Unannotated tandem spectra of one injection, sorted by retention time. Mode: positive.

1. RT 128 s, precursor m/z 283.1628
111.045 60.8
136.905 68.9
139.044 73.0
139.112 35.1
149.133 50.0
151.005 43.2
176.080 40.5
182.059 55.4
185.087 63.5
191.179 66.2
192.075 58.1
195.079 48.6
196.036 50.0
208.075 67.6
221.042 68.9
223.088 73.0
230.117 47.3
232.144 58.1
234.905 68.9
235.100 44.6
238.060 60.8
246.183 50.0
247.934 50.0
249.142 36.5
265.174 59.5
267.031 45.9
267.164 64.9
281.142 100.0

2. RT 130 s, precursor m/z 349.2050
77.014 16.8
111.041 10.7
123.084 10.7
125.059 10.1
139.044 9.0
153.056 16.2
154.066 18.5
185.082 100.0
185.116 15.0
186.085 31.5
199.094 13.9
209.086 12.7
221.113 10.4
236.984 9.8
257.044 14.5
258.073 11.3
259.059 13.9
269.048 12.7
285.970 12.4
289.122 13.0
301.063 11.3
304.081 13.6
309.159 14.2
315.111 15.6
332.191 15.6
333.248 11.8
340.186 13.3
347.118 9.0

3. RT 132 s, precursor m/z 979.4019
241.138 31.9
269.031 26.7
338.998 19.3
412.079 24.4
442.135 20.0
471.107 30.4
473.198 32.6
480.324 31.9
500.032 19.3
501.157 100.0
502.149 29.6
504.166 36.3
529.194 36.3
615.099 16.3
621.885 25.2
642.092 39.3
644.242 45.2
657.202 17.0
659.096 20.0
688.979 23.7
697.973 29.6
743.972 18.5
744.714 25.2
807.196 37.0
810.207 16.3
823.014 18.5
890.177 19.3
923.000 25.9

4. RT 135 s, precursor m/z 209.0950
100.989 47.4
117.088 18.4
121.064 63.2
124.038 32.9
133.848 72.4
149.062 52.7
149.096 50.0
149.116 65.8
153.056 57.9
158.058 51.3
165.963 61.9
170.979 52.7
172.029 69.8
174.142 51.3
179.069 39.5
189.009 63.2
190.967 31.6
193.121 100.0

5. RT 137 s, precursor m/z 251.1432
95.119 95.9
111.117 85.7
122.040 46.9
133.913 67.3
191.111 100.0
192.917 75.5
205.085 69.4
217.110 100.0
221.057 85.7
249.107 91.8

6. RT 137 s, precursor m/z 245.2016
95.050 94.1
125.057 92.2
132.102 58.8
153.056 80.4
153.098 74.5
168.113 74.5
170.972 78.4
185.092 66.7
187.093 74.5
193.958 82.4
195.034 78.4
211.133 100.0
222.934 62.7
225.147 68.6

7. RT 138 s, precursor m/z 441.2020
107.047 64.5
130.065 80.7
167.067 72.6
179.976 54.9
182.070 50.0
185.036 27.4
185.098 37.1
187.077 54.9
209.078 12.9
217.016 71.0
241.135 54.9
253.104 83.9
263.140 74.2
281.128 69.3
289.017 66.1
291.221 25.8
306.035 66.1
307.095 66.1
311.052 72.6
350.140 100.0
350.978 12.9
351.064 67.8
369.187 56.4
379.145 72.6

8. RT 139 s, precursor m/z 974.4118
154.063 40.3
175.071 28.2
187.093 41.9
199.108 37.9
221.114 29.8
227.087 33.1
252.095 48.4
262.066 35.5
267.116 28.2
299.119 29.8
323.000 33.9
343.152 29.0
360.138 29.8
396.812 24.2
440.134 25.8
479.188 36.3
482.946 24.2
485.153 35.5
496.195 46.8
501.158 100.0
532.193 37.9
566.013 25.0
631.121 23.4
687.999 29.8
765.128 28.2
769.207 36.3
798.721 33.9
972.012 40.3

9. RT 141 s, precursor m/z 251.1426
109.062 75.0
115.960 60.3
133.067 61.8
133.096 52.9
149.062 82.4
150.082 100.0
151.100 69.2
165.064 76.5
179.005 50.0
187.017 57.4
187.066 75.0
191.083 11.8
193.127 54.4
195.043 58.8
204.983 54.4
205.094 47.1
209.023 61.8
215.214 48.5
223.047 67.6
226.137 60.3
248.998 33.8
249.103 38.2

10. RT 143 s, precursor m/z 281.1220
100.991 66.7
110.075 63.4
111.045 70.0
113.992 68.4
115.059 96.7
127.044 71.7
137.940 71.7
164.990 65.0
171.034 100.0
178.215 71.7
179.066 65.0
195.171 61.7
197.164 68.4
203.141 61.7
209.190 65.0
217.048 73.3
221.074 85.0
223.088 63.4
229.076 85.0
232.056 65.0
247.127 70.0
251.125 85.0
257.121 83.4
263.097 55.0
265.109 70.0
268.066 78.3
279.086 58.3
279.116 60.0

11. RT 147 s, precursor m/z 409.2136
105.108 30.9
149.989 43.4
183.153 35.3
193.969 35.3
199.096 33.1
224.897 39.7
230.062 42.6
233.072 47.0
243.054 31.6
244.089 26.5
248.013 36.0
249.105 33.8
250.071 100.0
251.090 39.7
269.090 28.7
270.181 24.3
279.325 25.7
283.086 27.9
285.109 35.3
331.691 43.4
331.985 36.0
341.196 46.3
364.144 32.3
374.994 30.1
391.135 30.1
394.179 32.3
407.185 44.9
407.671 30.1

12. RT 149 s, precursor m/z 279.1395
97.039 66.0
115.038 92.9
120.083 80.4
175.070 67.8
177.218 26.8
187.101 66.0
201.042 76.8
207.097 83.9
221.081 82.1
221.113 92.9
222.088 66.0
225.144 100.0
234.984 73.2
236.176 96.4
238.100 30.4
239.041 98.2
243.117 71.4
263.139 21.4
263.201 64.3
265.154 67.8
277.101 62.5
277.161 69.6
277.194 53.6
277.221 64.3

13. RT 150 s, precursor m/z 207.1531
96.007 83.6
114.852 74.6
123.078 76.4
128.985 74.6
139.981 65.5
142.000 67.3
149.096 80.0
150.099 58.2
161.004 69.1
171.099 38.2
171.839 9.1
179.069 94.5
188.023 61.8
189.129 52.7
196.086 100.0

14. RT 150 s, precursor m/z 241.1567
98.902 48.1
125.060 45.6
127.073 51.9
154.980 45.6
170.976 43.0
172.050 68.4
174.970 50.7
182.067 69.6
188.984 64.6
197.124 11.4
198.908 38.0
199.004 27.9
208.014 83.5
220.011 43.0
222.097 54.4
225.010 64.6
225.153 51.9
239.084 51.9
239.123 100.0

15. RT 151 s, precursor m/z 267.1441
95.048 40.4
99.926 44.5
99.940 31.3
108.069 54.5
110.072 48.5
158.985 51.5
169.973 30.3
171.062 50.5
193.014 45.4
193.050 49.5
205.117 43.4
207.100 55.5
209.081 100.0
209.111 44.5
210.083 48.5
219.026 43.4
226.068 54.5
231.171 20.2
233.088 32.3
233.176 21.2
235.125 47.5
237.097 28.3
249.091 40.4
250.123 33.3
265.086 30.3
265.112 47.5
265.141 42.4
265.164 46.5

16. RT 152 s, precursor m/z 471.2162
151.039 51.4
152.044 56.7
166.045 60.8
176.030 67.6
185.044 55.4
193.074 62.2
209.078 70.3
219.061 81.1
242.047 48.7
261.135 56.7
265.106 50.0
278.066 50.0
295.194 60.8
328.123 54.1
360.126 58.1
382.963 64.8
383.018 87.8
405.701 59.5
411.142 47.3
428.088 64.8
451.170 55.4
454.897 59.5
455.231 100.0
455.243 56.7
455.255 62.2
468.254 59.5
469.159 64.8
469.245 51.4

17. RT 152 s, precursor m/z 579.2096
189.124 91.2
205.054 84.2
219.082 61.4
223.071 89.5
258.092 73.7
279.109 43.9
289.088 100.0
303.038 64.9
308.134 57.9
311.048 63.1
313.108 93.0
319.105 64.9
319.952 70.2
320.247 56.1
351.168 73.7
390.957 63.1
409.099 87.7
409.187 61.4
429.077 84.2
438.652 73.7
458.355 56.1
467.251 61.4
468.108 47.4
486.709 80.7
490.127 52.6
520.063 96.5
544.447 47.4
561.151 45.6

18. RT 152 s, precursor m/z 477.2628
107.045 64.1
111.048 64.1
121.059 62.5
140.996 48.5
145.978 57.8
150.973 59.4
151.046 79.7
167.180 57.8
176.985 54.7
216.044 9.4
227.083 68.8
231.074 46.9
249.082 82.9
260.110 70.3
270.764 42.2
281.098 64.1
286.017 48.5
295.108 61.0
309.169 61.0
316.076 48.5
335.118 100.0
355.113 79.7
373.162 61.0
386.066 87.5
409.240 40.6
435.125 48.5
475.265 31.2

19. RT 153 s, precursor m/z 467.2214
109.062 72.6
123.047 62.9
136.960 40.3
140.045 71.0
168.066 69.3
181.048 74.2
209.083 100.0
227.083 64.5
239.127 43.5
243.079 71.0
267.105 61.3
270.031 59.7
279.118 54.8
279.172 38.7
281.131 66.1
283.110 48.4
283.143 61.3
289.095 71.0
313.309 56.4
338.178 32.3
377.090 43.5
381.170 67.7
383.661 66.1
386.923 54.8
395.148 83.9
423.124 45.2
432.311 58.1
465.257 56.4

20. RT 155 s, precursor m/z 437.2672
137.021 67.2
137.068 65.5
161.054 29.3
173.046 58.6
192.108 74.2
259.052 100.0
263.129 65.5
265.148 89.7
269.100 53.5
301.070 65.5
305.103 51.7
306.115 60.4
308.945 82.8
312.017 46.6
323.096 67.2
352.187 12.1
371.166 58.6
390.166 75.9
402.249 43.1

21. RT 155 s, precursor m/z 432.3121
139.039 20.1
174.029 26.3
177.103 32.0
178.903 19.1
184.076 20.6
193.097 22.2
253.116 23.2
264.979 15.5
268.160 17.5
290.047 24.2
303.086 22.7
309.075 18.6
318.171 30.9
319.176 23.7
321.963 16.5
327.194 21.1
355.965 31.4
358.244 15.0
365.076 15.0
371.246 26.8
380.269 25.8
389.024 20.6
397.227 17.5
409.071 20.1
415.249 100.0
416.254 36.6
429.151 18.6
429.745 24.2

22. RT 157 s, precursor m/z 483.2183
129.089 20.3
137.021 31.7
137.059 23.8
167.062 28.7
168.103 25.2
178.891 38.1
181.054 20.8
197.061 24.3
217.146 20.8
223.089 24.3
225.091 28.7
239.127 23.3
262.134 22.3
279.113 22.3
291.034 23.8
303.087 43.6
315.124 100.0
316.118 27.7
320.066 29.2
351.124 22.3
374.460 25.8
429.461 31.2
450.816 21.3
451.205 21.3
455.140 22.8
478.892 31.7
480.688 25.2
481.219 20.8

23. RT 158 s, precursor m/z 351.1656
182.067 53.8
202.872 67.7
206.050 63.0
206.980 60.0
277.095 35.4
286.072 100.0
287.092 83.0
291.095 80.0
305.037 53.8
306.095 58.4
315.077 90.8

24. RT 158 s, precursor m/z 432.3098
125.011 40.6
133.083 28.1
177.109 28.1
178.112 25.6
181.054 23.1
193.094 35.0
205.052 23.1
213.109 25.6
221.143 28.1
239.155 25.6
241.073 25.6
245.101 21.9
257.106 22.5
263.130 27.5
286.018 29.4
298.981 23.1
302.162 28.8
310.045 20.6
327.220 31.2
349.742 20.0
373.040 26.2
385.101 25.0
402.226 40.6
415.249 100.0
416.260 78.8
421.159 22.5
422.728 48.8
430.183 29.4

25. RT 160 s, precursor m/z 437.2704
113.059 84.5
121.062 65.5
125.022 56.9
137.026 70.7
145.051 39.7
158.997 68.9
174.021 70.7
177.107 72.4
225.112 50.0
251.072 50.0
276.039 75.9
285.106 60.3
303.083 68.9
306.098 81.0
307.963 48.3
308.925 79.3
309.204 48.3
347.983 50.0
359.251 79.3
378.041 77.6
383.170 41.4
393.164 86.2
413.183 60.3
414.284 43.1
415.196 46.5
417.970 100.0
431.807 55.2
435.167 58.6

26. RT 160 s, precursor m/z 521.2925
193.080 69.2
211.088 69.2
225.109 43.1
237.155 56.9
243.107 52.3
265.135 61.6
269.120 58.5
271.085 70.8
281.128 69.2
284.082 38.5
287.942 21.5
289.085 55.4
304.134 100.0
321.014 43.1
347.041 60.0
350.069 69.2
360.123 64.6
361.003 78.5
369.183 67.7
373.039 89.2
374.216 47.7
383.108 24.6
477.129 73.9
481.246 29.2
505.213 66.2
518.286 69.2
519.161 46.2
519.216 36.9

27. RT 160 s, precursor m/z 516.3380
109.070 49.0
130.054 60.4
133.096 69.8
151.037 35.4
158.085 58.3
170.080 55.2
172.957 44.8
182.094 61.5
187.873 43.8
252.967 46.9
259.094 59.4
263.033 56.2
267.044 38.5
269.120 38.5
284.266 37.5
310.203 54.2
364.988 36.5
371.147 47.9
435.030 41.7
479.044 36.5
481.263 61.5
499.179 47.9
499.279 100.0
500.211 38.5
500.280 44.8
509.152 37.5
513.274 41.7
514.086 40.6

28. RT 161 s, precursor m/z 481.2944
101.061 20.9
115.040 20.4
135.044 20.4
137.058 50.2
149.043 26.2
149.094 20.0
184.070 38.7
195.037 20.4
200.075 22.2
220.082 21.3
223.050 19.6
227.068 21.8
234.055 20.0
243.087 23.1
250.060 19.6
265.072 20.4
281.141 27.1
285.114 43.6
297.109 20.9
298.109 20.0
302.113 23.1
315.121 100.0
384.679 22.2
411.812 24.0
434.171 25.8
461.210 24.9
463.186 29.8
464.176 28.9

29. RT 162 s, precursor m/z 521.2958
115.979 55.7
119.123 83.6
175.068 65.6
211.093 60.7
211.112 65.6
212.098 78.7
218.976 65.6
226.105 59.0
265.138 59.0
281.131 55.7
283.150 85.2
316.933 77.1
321.071 55.7
325.145 68.8
336.066 80.4
339.093 65.6
343.159 75.4
348.975 60.7
349.086 57.4
350.150 65.6
373.131 86.9
454.516 70.5
456.253 64.0
459.033 72.1
460.151 72.1
502.287 68.8
518.227 72.1
519.147 100.0

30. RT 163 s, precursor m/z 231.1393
97.968 72.0
124.984 96.0
141.083 90.0
146.113 76.0
147.983 66.0
155.109 96.0
158.088 88.0
158.955 100.0
173.159 64.0
177.091 64.0
186.835 12.0
188.960 74.0
190.965 72.0
195.107 58.0
213.111 98.0
215.027 70.0
229.185 86.0
229.209 62.0

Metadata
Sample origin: Homo sapiens
Mass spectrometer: maXis
Run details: method: electrospray ionization (positive), C18 reverse phase, maXis Impact; extract: ethanol-water (1:1); clinical group: healthy; material: skin swab
Data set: 3D molecular analysis of skin surface -man -Woman. MS/MS Data
Accession: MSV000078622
